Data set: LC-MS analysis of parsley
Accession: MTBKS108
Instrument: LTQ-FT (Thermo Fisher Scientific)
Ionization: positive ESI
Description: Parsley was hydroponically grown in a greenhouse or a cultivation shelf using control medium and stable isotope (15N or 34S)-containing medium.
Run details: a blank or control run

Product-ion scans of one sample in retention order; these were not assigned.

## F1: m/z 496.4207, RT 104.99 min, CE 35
            m/z    Relative (%)
===============================
        479.207             100
        440.187               7
        465.323               5
        436.315               3
        438.230               2

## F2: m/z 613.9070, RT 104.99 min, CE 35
            m/z    Relative (%)
===============================
        595.400             100
        553.410              92
        539.230              84
        441.280              64
        567.523              55
        425.322              47
        555.760              44
        483.255              43
        497.484              41
        353.237              40
        596.280              39
        525.519              33
        569.596              32
        369.172              30
        469.469              28
        383.256              26
        555.017              26
        337.286              24
        563.709              24
        439.294              24
        371.438              24
        513.472              23

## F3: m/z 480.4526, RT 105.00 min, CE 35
            m/z    Relative (%)
===============================
        462.322             100
        435.188              36
        422.253              34
        463.186              33
        420.138              31
        425.166              25
        444.965              20
        449.433              18
        470.916              16
        322.166              15
        321.232              15
        275.120              14
        392.410              13
        334.266              13
        308.040              13
        423.243              12
        421.199              11
        285.191              11
        418.407              10
        348.177              10
        395.419               8
        312.238               8

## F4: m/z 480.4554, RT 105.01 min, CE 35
            m/z    Relative (%)
===============================
        231.183             100

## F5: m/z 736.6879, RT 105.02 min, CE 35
            m/z    Relative (%)
===============================
        469.627             100
        394.959              83

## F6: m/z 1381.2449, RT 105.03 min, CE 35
            m/z    Relative (%)
===============================
       1303.338             100

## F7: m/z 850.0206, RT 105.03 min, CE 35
            m/z    Relative (%)
===============================
        817.352             100
        792.737              73
        603.304              73
        597.243              59
        256.007              53
        569.092              44
        595.216              43
        617.857              41
        701.361              35
        752.443              34
        831.622              32

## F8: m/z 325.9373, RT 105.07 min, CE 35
            m/z    Relative (%)
===============================
        269.128             100
        268.165              24
        270.249              11
        307.175               7
        186.152               6
        305.321               5
        302.978               4
        308.300               3
        317.128               2
        212.005               2
        212.921               2

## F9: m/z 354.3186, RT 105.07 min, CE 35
            m/z    Relative (%)
===============================
        313.158             100
        331.192              27
        295.240               8
        336.218               2

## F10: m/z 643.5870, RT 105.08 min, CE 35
            m/z    Relative (%)
===============================
        625.285             100
        602.236              75
        607.118              54
        300.003              42
        583.218              34
        527.463              33
        212.939              32
        627.008              28
        605.347              28
        195.183              26
        584.176              26
        561.004              26
        626.237              24
        385.228              24
        530.772              23
        590.639              23
        556.634              22
        335.281              22
        515.425              22
        339.058              20
        497.289              20
        552.722              19

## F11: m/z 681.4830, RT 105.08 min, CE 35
            m/z    Relative (%)
===============================
        640.210             100
        387.301              14
        639.526               8
        657.930               8
        657.296               7
        625.550               4
        663.565               4
        385.913               2
        384.176               2
        457.716               2

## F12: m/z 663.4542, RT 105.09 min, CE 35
            m/z    Relative (%)
===============================
        607.381             100
        551.299              43
        622.127              21
        338.115               9
        645.117               7
        648.861               6
        495.284               3
        408.905               3
        646.168               3
        580.258               3
        639.738               2

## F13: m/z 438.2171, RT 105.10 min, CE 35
            m/z    Relative (%)
===============================
        420.179             100
        397.056              41
        417.251              16
        421.259              15
        395.400              15
        407.893              11
        392.330              11
        348.768              11
        423.981              10
        402.397               8
        364.096               8
        382.260               8
        379.315               8
        310.014               8
        418.171               7
        410.113               7
        358.107               6
        306.272               6
        391.104               6
        409.260               6
        434.092               6
        380.246               5

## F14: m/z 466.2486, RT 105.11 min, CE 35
            m/z    Relative (%)
===============================
        448.350             100
        425.010              40
        223.756              17
        425.779              14
        449.358              14
        438.442              13
        420.416              12
        445.017              11
        308.361              11
        338.055              10
        310.068              10
        339.068               9
        422.106               9
        444.277               8
        451.999               8
        352.087               7
        442.256               7
        377.009               6
        387.060               6
        421.215               6
        456.470               6
        200.965               6

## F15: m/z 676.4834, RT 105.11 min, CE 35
            m/z    Relative (%)
===============================
        658.247             100
        409.717              21
        659.232              15
        548.177              12
        622.780              10
        630.191               9
        617.284               9
        632.247               9
        656.145               8
        547.422               7
        640.589               7
        573.546               7
        576.739               7
        635.128               6
        612.919               6
        615.092               6
        618.380               6
        633.509               5
        528.266               5
        489.802               5
        567.385               5
        521.412               5

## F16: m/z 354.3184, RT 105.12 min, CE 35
            m/z    Relative (%)
===============================
        313.115             100
        331.042              35
        295.166               7

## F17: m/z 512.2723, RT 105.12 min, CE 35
            m/z    Relative (%)
===============================
        453.141             100
        471.235              82
        495.338              69
        494.248              39
        488.095              17
        245.984              16
        491.157              16
        481.178              14
        364.073              14
        448.786              14
        489.082              14
        493.376              14
        456.219              13
        425.281              13
        367.940              13
        482.000              12
        450.318              12
        411.901              11
        455.259              10
        497.324              10
        496.719               9
        506.753               9

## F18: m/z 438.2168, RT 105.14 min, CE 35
            m/z    Relative (%)
===============================
        420.085             100
        396.977              20
        348.841              19
        410.050              14
        395.030              13
        392.217              11
        366.343              11
        378.071               9
        378.917               9
        381.834               8
        429.493               8
        352.096               8
        292.065               7
        394.054               6
        391.413               6
        402.200               5
        325.992               5
        417.833               5
        405.872               5
        412.772               4
        408.297               3
        315.901               3

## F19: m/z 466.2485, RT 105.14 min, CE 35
            m/z    Relative (%)
===============================
        424.971             100
        448.073              93
        430.143              25
        448.978              22
        443.036              18
        456.852              16
        445.300              15
        422.786              15
        420.124              15
        406.170              12
        457.659              10
        441.043              10
        404.014               9
        443.750               9
        425.957               9
        446.995               8
        451.355               8
        338.242               8
        210.079               8
        434.285               7
        412.079               7
        438.730               6

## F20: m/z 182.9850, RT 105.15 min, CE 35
            m/z    Relative (%)
===============================
        141.979             100

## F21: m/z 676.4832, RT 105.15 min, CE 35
            m/z    Relative (%)
===============================
        658.189             100
        659.179              71
        634.173              37
        573.532              32
        662.875              30
        620.259              27
        629.608              26
        590.799              23
        536.431              23
        602.169              23
        635.030              22
        661.992              22
        583.935              21
        586.913              21
        562.544              21
        618.831              18
        587.872              17
        660.090              16
        635.751              15
        551.992              15
        460.205              15
        580.482              15

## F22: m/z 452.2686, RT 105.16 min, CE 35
            m/z    Relative (%)
===============================
        361.724             100
        410.816              93
        434.265              89
        437.007              55
        407.008              38
        431.305              36
        435.088              33
        408.000              25
        391.155              21
        389.876              21
        406.161              20
        428.836              20
        296.275              19
        409.121              18
        423.933              18
        442.507              18
        336.274              17
        414.683              15
        167.934              13
        394.338              13
        421.676              12
        424.691              12

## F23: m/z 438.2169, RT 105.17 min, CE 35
            m/z    Relative (%)
===============================
        420.190             100
        396.888              45
        348.845              30
        392.160              16
        378.214              14
        428.907              13
        414.651              12
        352.140              12
        402.220              12
        423.987              11
        400.221              11
        424.885              11
        409.804              10
        411.086               9
        426.837               9
        393.289               8
        380.087               8
        148.897               8
        394.974               7
        379.010               7
        395.967               7
        349.796               7

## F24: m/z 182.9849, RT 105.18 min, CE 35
            m/z    Relative (%)
===============================
        141.856             100

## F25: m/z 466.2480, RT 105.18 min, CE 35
            m/z    Relative (%)
===============================
        424.737             100
        448.179              94
        419.997              53
        425.424              47
        447.453              41
        457.327              27
        422.130              17
        442.330              16
        420.895              14
        439.052              11
        379.217              11
        392.662              11
        451.039              10
        452.326              10
        323.363               9
        357.237               9
        437.751               9
        353.757               8
        243.138               8
        404.794               8
        172.140               7
        337.950               7

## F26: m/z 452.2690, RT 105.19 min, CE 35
            m/z    Relative (%)
===============================
        361.808             100
        434.011              56
        436.820              42
        406.005              40
        410.897              38
        362.976              22
        408.107              22
        406.848              20
        431.685              19
        394.198              17
        378.265              15
        435.084              14
        349.835              14
        417.381              13
        336.100              13
        443.114              12
        437.882              10
        288.133              10
        416.399              10
        254.103               9
        198.143               8
        427.334               8

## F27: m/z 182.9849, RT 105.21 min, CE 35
            m/z    Relative (%)
===============================
        141.881             100

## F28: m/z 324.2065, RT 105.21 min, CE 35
            m/z    Relative (%)
===============================
        268.190             100
        212.085               4

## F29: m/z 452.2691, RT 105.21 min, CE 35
            m/z    Relative (%)
===============================
        361.873             100
        410.920              88
        434.320              56
        436.851              46
        431.154              43
        405.746              40
        406.806              35
        438.253              20
        424.177              19
        407.940              18
        394.229              18
        442.880              18
        423.406              18
        392.983              16
        428.198              15
        440.205              14
        363.087              14
        436.174              13
        417.458              12
        213.039              12
        425.360              12
        421.169              12

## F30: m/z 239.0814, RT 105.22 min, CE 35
            m/z    Relative (%)
===============================
        221.060             100
        160.974               4
        198.016               2

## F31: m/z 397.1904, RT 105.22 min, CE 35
            m/z    Relative (%)
===============================
        356.011             100
        310.110              70
        373.840              12
        373.177               5
        379.218               3
        266.228               3
        338.138               3
        350.712               2

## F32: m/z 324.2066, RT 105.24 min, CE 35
            m/z    Relative (%)
===============================
        268.122             100
        212.149               3

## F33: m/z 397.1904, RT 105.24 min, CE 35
            m/z    Relative (%)
===============================
        356.003             100
        310.158              75
        373.695              15
        338.196               7
        379.205               4
        266.072               3
        351.173               2

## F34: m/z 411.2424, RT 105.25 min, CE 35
            m/z    Relative (%)
===============================
        370.011             100
        394.102              56
        312.184              21
        366.235              17
        310.201              11
        387.800              10
        352.207               8
        393.010               7
        395.237               7
        174.001               5
        387.002               5
        353.120               5
        368.257               4
        320.874               4
        383.232               4
        384.311               3
        155.057               3
        303.221               3
        349.760               2
        367.163               2

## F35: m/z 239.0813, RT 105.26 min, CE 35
            m/z    Relative (%)
===============================
        221.057             100
        160.970               3

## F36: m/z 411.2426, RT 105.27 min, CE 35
            m/z    Relative (%)
===============================
        370.142             100
        394.125              74
        366.109              21
        312.251              20
        352.208              13
        310.103              13
        387.909              11
        393.116              10
        395.107               8
        320.914               7
        384.114               6
        353.066               6
        368.107               5
        387.117               5
        349.930               4
        395.898               4
        173.968               4
        265.141               3
        155.059               3
        303.089               3
        383.131               3
        367.066               2

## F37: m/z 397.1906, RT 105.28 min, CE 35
            m/z    Relative (%)
===============================
        355.986             100
        310.152              75
        373.937              11
        379.168               5
        338.119               5
        372.898               4
        266.117               3
        337.166               2
        307.028               2
        338.945               2

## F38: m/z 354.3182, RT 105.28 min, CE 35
            m/z    Relative (%)
===============================
        313.134             100
        331.044              33
        295.223               8
        336.121               7
        337.222               4
        308.073               4
        310.004               3
        325.966               3
        330.173               3
        313.978               3
        327.094               2

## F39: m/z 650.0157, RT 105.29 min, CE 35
            m/z    Relative (%)
===============================
        632.590             100
        411.116              69
        631.417              28
        605.679              13
        604.078              13
        608.107              12
        608.898              12
        614.128              12
        412.104              11
        588.985               9
        623.048               9
        577.681               9
        637.756               9
        394.390               9
        627.520               8
        640.839               6
        596.900               6
        593.422               6
        628.975               6
        584.362               6
        633.376               5
        621.762               5

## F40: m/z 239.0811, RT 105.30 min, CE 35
            m/z    Relative (%)
===============================
        221.018             100
        160.969               4
        198.081               2

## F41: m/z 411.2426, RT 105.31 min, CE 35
            m/z    Relative (%)
===============================
        370.218             100
        394.146              42
        312.034              22
        310.190              12
        366.133              12
        352.160               9
        395.116               8
        353.131               6
        173.960               6
        155.021               5
        411.240               4
        386.268               3
        368.088               3
        396.114               2
        367.338               2
        321.028               2
        365.253               2
        303.150               2
        349.658               2
        383.196               2

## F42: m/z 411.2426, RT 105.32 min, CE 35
            m/z    Relative (%)
===============================
        301.103             100
        395.120              83
        396.208              26
        371.999              24
        367.152              21
        189.016              14
        371.217               9
        369.100               8
        171.022               8
        322.731               7
        354.181               7
        403.701               5
        385.158               5
        314.085               5
        173.947               5
        372.747               5
        389.743               5
        368.168               5
        308.092               4
        390.791               4
        340.973               3
        282.993               3

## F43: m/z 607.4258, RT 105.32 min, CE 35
            m/z    Relative (%)
===============================
        566.130             100
        310.211              36
        583.985              16
        582.426               8
        589.189               7
        562.342               4
        560.964               4
        583.106               4
        577.884               3
        551.287               3
        579.061               3
        563.991               3
        515.597               3
        599.450               3
        597.641               2
        395.362               2
        464.183               2
        493.583               2

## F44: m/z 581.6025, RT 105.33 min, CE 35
            m/z    Relative (%)
===============================
        563.356             100
        540.008              63
        564.345              32
        535.090              24
        565.534              17
        567.195              17
        560.428              16
        535.871              16
        509.175              15
        517.267              15
        487.878              15
        543.932              13
        409.378              12
        521.691              12
        514.521              12
        571.753              10
        557.352              10
        558.065              10
        481.949               9
        562.582               8
        488.763               8
        549.296               8

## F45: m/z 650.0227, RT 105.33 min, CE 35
            m/z    Relative (%)
===============================
        632.568             100
        631.424              75
        411.097              60
        640.158              31
        608.320              31
        412.045              25
        547.495              24
        605.357              24
        586.624              23
        622.374              19
        620.007              18
        585.151              16
        366.113              15
        593.270              13
        627.087              12
        609.926              12
        579.721              11
        338.005              11
        522.707              11
        607.638              10
        520.288              10
        514.294              10

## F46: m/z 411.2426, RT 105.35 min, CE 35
            m/z    Relative (%)
===============================
        395.179             100
        301.147              98
        396.194              32
        371.861              26
        367.255              19
        189.006              10
        372.808               8
        369.143               8
        170.973               8
        368.090               7
        392.681               7
        354.186               7
        323.020               6
        384.939               5
        351.804               5
        385.923               5
        377.130               5
        339.730               4
        350.771               4
        349.077               3
        397.929               3
        403.688               3

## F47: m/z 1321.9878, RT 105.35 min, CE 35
            m/z    Relative (%)
===============================
       1189.913             100
       1089.906              63
        989.977              30
        977.945              22
       1077.913              21
       1191.013              21
        877.999              16
       1091.018              10
        978.972               7
        765.964               5
       1078.987               5
        866.160               4
        778.027               4
        990.996               4
        965.834               3
        857.936               3
        879.127               2
        957.905               2

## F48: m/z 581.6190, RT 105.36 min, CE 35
            m/z    Relative (%)
===============================
        563.153             100
        540.184              74
        535.885              30
        388.180              29
        488.138              28
        535.006              25
        565.430              25
        558.331              24
        570.332              24
        523.340              23
        521.531              22
        564.097              21
        538.043              21
        536.705              20
        545.095              18
        552.682              17
        498.810              16
        539.274              14
        367.292              13
        467.150              13
        522.654              12
        343.267              12

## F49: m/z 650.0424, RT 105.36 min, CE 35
            m/z    Relative (%)
===============================
        632.619             100
        631.560              37
        411.197              25
        603.777              20
        412.050              16
        593.470              14
        591.199              10
        590.437              10
        608.168               8
        537.285               8
        629.062               7
        622.194               7
        611.449               7
        605.257               7
        370.055               6
        563.559               6
        463.568               6
        639.901               5
        350.417               5
        570.594               5
        550.147               5
        557.590               5

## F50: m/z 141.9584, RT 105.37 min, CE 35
            m/z    Relative (%)
===============================
         97.862             100
        113.855               6

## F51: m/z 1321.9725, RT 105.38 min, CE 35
            m/z    Relative (%)
===============================
       1189.921             100
       1321.955              76
       1089.930              62
        990.048              27
        978.006              22
        877.977              20
       1077.961              20
       1191.053              15
       1090.958               9
        866.048               8
        979.012               7
        991.085               4
       1078.925               4
        766.099               3
        879.064               3
       1169.932               3
        858.011               3
        778.174               3
        866.992               2
       1070.092               2
        966.068               2

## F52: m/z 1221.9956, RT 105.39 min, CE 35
            m/z    Relative (%)
===============================
       1089.927             100
       1222.012              65
        990.023              50
        977.866              24
        877.977              24
       1091.014              23
        890.069              17
        778.048              13
        991.141               9
        978.970               7
        879.021               6
       1069.973               5
        766.991               5
        765.931               5
        958.022               4
        866.000               3
        891.044               3
        857.951               3
        654.925               2
        665.974               2
        969.996               2

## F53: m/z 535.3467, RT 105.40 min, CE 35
            m/z    Relative (%)
===============================
        519.270             100
        281.146              48
        267.013              15
        516.979               8
        518.274               5
        507.401               4
        520.572               4
        299.110               4
        506.407               4
        265.028               3
        498.097               3
        446.113               3
        512.129               3
        525.386               3
        492.915               3
        283.001               2
        476.919               2
        494.871               2

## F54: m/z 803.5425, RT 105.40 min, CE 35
            m/z    Relative (%)
===============================
        413.217             100
        758.558              32
        775.681              29
        711.426              26
        785.563              23
        791.247              21
        739.084              20
        486.964              19
        713.240              15
        650.229              14
        756.893              12
        734.766              12
        497.247              10
        759.501               9
        681.789               9
        779.905               9
        691.065               8
        416.208               8
        531.998               7
        740.552               6
        661.379               6
        732.914               6

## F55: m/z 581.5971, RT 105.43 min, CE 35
            m/z    Relative (%)
===============================
        539.974             100
        564.593             100
        538.010              95
        558.301              80
        563.626              65
        511.422              41
        566.891              39
        514.669              39
        494.003              38
        507.872              37
        562.776              37
        530.374              37
        565.611              35
        540.687              35
        237.185              34
        553.745              34
        573.345              33
        489.190              29
        525.702              27
        322.988              26
        571.145              26
        535.360              25

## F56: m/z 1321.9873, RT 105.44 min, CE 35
            m/z    Relative (%)
===============================
       1189.857             100
       1089.935              68
        989.967              32
       1077.933              24
        977.971              23
       1191.058              15
        877.984              15
       1091.034              11
       1079.022               6
        765.903               5
        865.910               4
        979.071               4
       1169.876               4
        777.884               4
        878.950               4
        991.080               3
       1058.013               3
        745.896               3
        655.170               2
        957.994               2
        866.935               2
        857.993               2

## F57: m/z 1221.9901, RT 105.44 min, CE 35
            m/z    Relative (%)
===============================
       1089.924             100
        989.965              48
       1090.895              25
        878.029              23
        977.932              23
        889.953              21
        991.010              11
        879.058              10
        777.953              10
        765.972               7
       1070.028               7
        979.008               5
        865.833               4
        857.968               4
        957.942               3
        778.978               3
        665.979               2
        970.117               2

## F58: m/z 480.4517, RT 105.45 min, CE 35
            m/z    Relative (%)
===============================
        389.841             100
        464.757              53
        435.732              51
        434.755              45
        462.205              41
        438.814              35
        436.785              27
        390.781              20
        457.412              20
        465.685              14
        466.567              14
        439.895              12
        463.440              10
        452.476               9
        420.369               9
        444.700               8
        459.497               8
        394.029               6
        355.118               6
        450.895               6
        318.788               5
        226.260               5

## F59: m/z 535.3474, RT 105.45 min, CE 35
            m/z    Relative (%)
===============================
        519.261             100
        281.054              45
        267.062              24
        517.171              10
        298.773               5
        512.096               4
        491.167               4
        489.108               4
        518.016               4
        265.020               4
        520.518               3
        468.352               3
        506.795               3
        516.270               3
        434.694               2
        529.595               2
        494.094               2
        526.919               2

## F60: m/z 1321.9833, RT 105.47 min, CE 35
            m/z    Relative (%)
===============================
       1189.891             100
       1089.904              65
        989.957              32
        978.025              28
        878.002              20
       1191.023              17
       1077.968              16
       1090.923              10
        866.000               6
        979.056               6
        878.967               6
        765.967               5
        745.829               5
       1078.955               5
        990.904               5
        957.937               4
        666.165               3
       1070.062               2
        766.904               2
        778.045               2

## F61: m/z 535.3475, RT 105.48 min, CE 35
            m/z    Relative (%)
===============================
        519.248             100
        281.192              39
        267.115               9
        520.592               6
        516.679               6
        476.374               5
        517.366               5
        499.559               4
        494.289               4
        265.027               4
        505.438               3
        511.660               3
        489.854               2
        491.540               2

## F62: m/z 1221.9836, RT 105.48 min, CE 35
            m/z    Relative (%)
===============================
       1089.918             100
        989.990              48
        877.988              26
        977.950              19
       1091.010              17
        889.975              13
        978.971              10
        991.121               7
        865.921               6
        777.950               6
        765.856               5
        879.066               4
       1070.136               4
        665.799               3
        970.097               3
        757.962               2

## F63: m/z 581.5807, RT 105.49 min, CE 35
            m/z    Relative (%)
===============================
        563.385             100
        535.295              57
        571.858              36
        574.210              32
        559.126              28
        566.725              25
        539.834              24
        452.893              24
        564.369              24
        325.242              20
        522.007              20
        546.207              20
        507.383              18
        495.924              18
        473.728              17
        568.170              17
        553.802              17
        410.861              16
        551.358              16
        572.534              15
        528.924              15
        558.185              14
